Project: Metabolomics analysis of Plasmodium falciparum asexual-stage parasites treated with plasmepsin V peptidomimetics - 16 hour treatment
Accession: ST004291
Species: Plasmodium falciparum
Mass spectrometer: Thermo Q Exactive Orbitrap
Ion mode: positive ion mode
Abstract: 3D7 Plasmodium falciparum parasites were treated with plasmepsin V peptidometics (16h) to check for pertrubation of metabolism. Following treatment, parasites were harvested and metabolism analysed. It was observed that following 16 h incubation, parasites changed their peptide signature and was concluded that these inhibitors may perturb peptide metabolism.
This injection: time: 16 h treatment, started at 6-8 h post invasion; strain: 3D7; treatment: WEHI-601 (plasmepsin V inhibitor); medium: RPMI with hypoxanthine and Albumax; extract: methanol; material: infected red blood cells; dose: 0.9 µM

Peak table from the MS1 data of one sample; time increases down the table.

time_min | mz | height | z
12.93 | 361.658 | 4.6e4 | -
12.93 | 123.055 | 4.1e4 | -
12.93 | 196.133 | 3.6e4 | -
12.95 | 284.222 | 6.2e4 | -
12.95 | 596.217 | 4.7e4 | -
12.95 | 233.063 | 3.9e4 | -
12.96 | 202.921 | 1.1e5 | -
12.96 | 212.128 | 8.7e4 | -
12.96 | 223.634 | 5.7e4 | -
12.96 | 212.056 | 5.7e4 | -
12.98 | 175.107 | 2.1e5 | -
12.98 | 261.108 | 9.2e4 | -
12.98 | 221.113 | 7.2e4 | -
12.98 | 156.102 | 6.8e4 | -
12.98 | 497.336 | 4.2e4 | -
12.98 | 462.850 | 3.9e4 | -
12.98 | 236.180 | 3.7e4 | -
13.00 | 472.376 | 8.7e4 | -
13.00 | 128.070 | 4.8e4 | -
13.00 | 231.185 | 3.6e4 | -
13.01 | 268.893 | 8.8e4 | -
13.01 | 213.016 | 3.9e4 | -
13.03 | 234.917 | 6.2e4 | -
13.03 | 203.102 | 6.0e4 | -
13.05 | 238.092 | 6.6e4 | -
13.05 | 246.108 | 5.3e4 | -
13.06 | 453.277 | 6.8e4 | -
13.08 | 290.134 | 1.3e5 | -
13.08 | 99.044 | 7.7e4 | -
13.08 | 178.071 | 5.8e4 | -
13.09 | 617.219 | 7.9e4 | -
13.09 | 429.207 | 7.2e4 | -
13.09 | 408.136 | 6.6e4 | -
13.09 | 181.070 | 5.2e4 | -
13.09 | 190.107 | 4.7e4 | -
13.11 | 204.086 | 1.0e5 | -
13.11 | 212.061 | 6.1e4 | -
13.11 | 340.190 | 5.5e4 | -
13.11 | 340.315 | 4.1e4 | -
13.11 | 212.135 | 3.8e4 | -
13.13 | 366.134 | 1.4e5 | 1
13.13 | 336.066 | 1.2e5 | -
13.13 | 309.129 | 9.5e4 | -
13.13 | 176.091 | 7.9e4 | -
13.13 | 246.133 | 5.7e4 | -
13.13 | 682.517 | 3.9e4 | -
13.14 | 224.112 | 1.6e5 | -
13.14 | 227.199 | 5.6e4 | -
13.14 | 489.265 | 4.2e4 | -
13.16 | 401.176 | 2.5e5 | 1
13.16 | 407.135 | 2.1e5 | -
13.16 | 173.081 | 5.9e4 | -
13.16 | 352.039 | 5.0e4 | -
13.16 | 241.129 | 4.1e4 | -
13.16 | 326.280 | 3.9e4 | -
13.18 | 292.102 | 4.2e5 | 1
13.18 | 189.123 | 1.9e5 | 1
13.18 | 222.097 | 1.4e5 | -
13.18 | 188.035 | 7.0e4 | -
13.18 | 340.326 | 5.9e4 | -
13.18 | 196.081 | 5.8e4 | -
13.18 | 370.042 | 3.7e4 | -
13.19 | 330.058 | 2.0e5 | -
13.19 | 204.009 | 7.6e4 | -
13.19 | 139.018 | 6.9e4 | -
13.19 | 229.093 | 6.5e4 | -
13.19 | 342.265 | 5.6e4 | -
13.19 | 251.075 | 3.9e4 | -
13.21 | 267.048 | 7.6e4 | -
13.21 | 88.075 | 5.0e4 | -
13.21 | 203.139 | 4.3e4 | -
13.21 | 414.140 | 4.0e4 | -
13.21 | 383.115 | 3.9e4 | -
13.23 | 462.349 | 6.5e4 | -
13.23 | 340.203 | 5.9e4 | -
13.23 | 302.564 | 5.1e4 | -
13.23 | 212.016 | 4.4e4 | -
13.24 | 354.096 | 5.1e4 | -
13.24 | 137.984 | 4.1e4 | -
13.24 | 172.097 | 4.1e4 | -
13.26 | 270.119 | 6.2e4 | -
13.28 | 88.075 | 4.9e4 | -
13.29 | 144.927 | 2.0e5 | -
13.29 | 218.895 | 6.9e4 | -
13.29 | 96.957 | 4.4e4 | -
13.31 | 280.092 | 5.0e4 | -
13.31 | 294.206 | 3.6e4 | -
13.33 | 276.195 | 8.5e4 | -
13.33 | 262.085 | 8.1e4 | -
13.33 | 335.063 | 7.2e4 | -
13.33 | 85.028 | 6.3e4 | -
13.33 | 128.070 | 5.9e4 | -
13.33 | 284.867 | 5.4e4 | -
13.33 | 184.920 | 5.0e4 | -
13.33 | 163.133 | 4.0e4 | -
13.33 | 151.032 | 3.9e4 | -
13.33 | 200.894 | 3.7e4 | -
13.34 | 167.034 | 2.6e5 | -
13.34 | 145.049 | 2.0e5 | -
13.34 | 255.107 | 2.0e5 | -
13.34 | 161.096 | 1.4e5 | -
13.34 | 221.024 | 1.2e5 | -
13.34 | 127.039 | 8.3e4 | -
13.34 | 217.070 | 8.2e4 | -
13.34 | 234.096 | 6.2e4 | -
13.34 | 212.135 | 5.8e4 | -
13.34 | 177.087 | 5.0e4 | -
13.34 | 226.128 | 4.9e4 | -
13.34 | 393.311 | 4.4e4 | -
13.34 | 351.751 | 4.1e4 | -
13.34 | 163.075 | 4.1e4 | -
13.34 | 760.582 | 3.9e4 | -
13.34 | 176.128 | 3.8e4 | -
13.34 | 265.179 | 3.7e4 | -
13.34 | 215.128 | 3.6e4 | -
13.36 | 160.901 | 1.1e5 | -
13.36 | 392.033 | 6.8e4 | -
13.36 | 234.869 | 3.6e4 | -
13.38 | 488.177 | 5.5e4 | -
13.38 | 185.044 | 4.9e4 | -
13.38 | 441.200 | 3.7e4 | -
13.39 | 277.089 | 4.2e5 | 1
13.39 | 212.128 | 1.1e5 | -
13.39 | 212.057 | 9.3e4 | -
13.39 | 220.029 | 9.0e4 | -
13.39 | 453.277 | 6.4e4 | -
13.39 | 340.327 | 6.3e4 | -
13.39 | 340.181 | 5.4e4 | -
13.39 | 273.137 | 4.8e4 | -
13.39 | 227.212 | 4.5e4 | -
13.41 | 370.049 | 2.2e5 | 1
13.41 | 343.233 | 4.2e4 | -
13.42 | 386.025 | 1.4e5 | -
13.42 | 247.092 | 1.3e5 | -
13.42 | 97.991 | 1.1e5 | -
13.42 | 178.903 | 8.0e4 | -
13.42 | 408.007 | 6.9e4 | -
13.42 | 177.054 | 4.0e4 | -
13.44 | 342.073 | 1.1e5 | -
13.44 | 300.165 | 7.0e4 | -
13.44 | 247.128 | 5.8e4 | -
13.44 | 215.042 | 5.6e4 | -
13.44 | 599.400 | 5.4e4 | -
13.44 | 212.174 | 5.2e4 | -
13.44 | 701.492 | 4.9e4 | -
13.44 | 183.065 | 4.5e4 | -
13.44 | 94.929 | 3.8e4 | -
13.46 | 559.157 | 3.5e5 | 1
13.46 | 212.112 | 1.5e5 | -
13.46 | 239.139 | 9.3e4 | -
13.46 | 746.028 | 4.9e4 | -
13.46 | 332.146 | 4.7e4 | -
13.46 | 1033.159 | 4.2e4 | -
13.46 | 322.022 | 4.1e4 | -
13.47 | 215.094 | 1.1e5 | -
13.47 | 247.078 | 1.1e5 | -
13.47 | 351.158 | 8.3e4 | -
13.47 | 1011.175 | 5.2e4 | -
13.49 | 708.077 | 1.3e5 | -
13.49 | 209.068 | 1.2e5 | -
13.49 | 246.181 | 1.2e5 | -
13.49 | 242.123 | 1.1e5 | -
13.49 | 815.696 | 8.9e4 | -
13.49 | 725.052 | 8.6e4 | -
13.49 | 705.574 | 8.1e4 | 2
13.49 | 813.681 | 6.9e4 | -
13.49 | 207.086 | 6.8e4 | -
13.49 | 564.048 | 5.9e4 | -
13.49 | 343.552 | 5.6e4 | -
13.49 | 289.048 | 5.3e4 | -
13.49 | 302.564 | 4.9e4 | -
13.50 | 461.271 | 2.5e5 | 1
13.50 | 705.073 | 1.9e5 | 1
13.50 | 263.052 | 1.9e5 | -
13.50 | 426.047 | 6.9e4 | -
13.50 | 398.179 | 5.6e4 | -
13.50 | 716.063 | 5.5e4 | -
13.50 | 160.180 | 5.2e4 | -
13.50 | 154.134 | 5.0e4 | -
13.52 | 686.597 | 8.0e4 | -
13.52 | 170.057 | 7.4e4 | -
13.52 | 365.083 | 6.2e4 | -
13.52 | 697.087 | 5.5e4 | -
13.52 | 808.032 | 4.4e4 | -
13.52 | 337.997 | 4.3e4 | -
13.54 | 724.050 | 2.2e5 | -
13.54 | 104.070 | 2.0e5 | -
13.54 | 236.079 | 1.2e5 | -
13.54 | 1017.650 | 1.1e5 | -
13.54 | 1007.659 | 9.5e4 | -
13.54 | 88.075 | 7.1e4 | -
13.55 | 136.062 | 3.2e5 | -
13.55 | 360.223 | 2.4e5 | 1
13.55 | 713.561 | 1.6e5 | -
13.55 | 1044.613 | 1.3e5 | -
13.55 | 162.076 | 6.9e4 | -
13.55 | 124.058 | 6.6e4 | -
13.55 | 1018.149 | 6.6e4 | -
13.55 | 679.570 | 3.7e4 | -
13.57 | 675.105 | 3.3e5 | 2
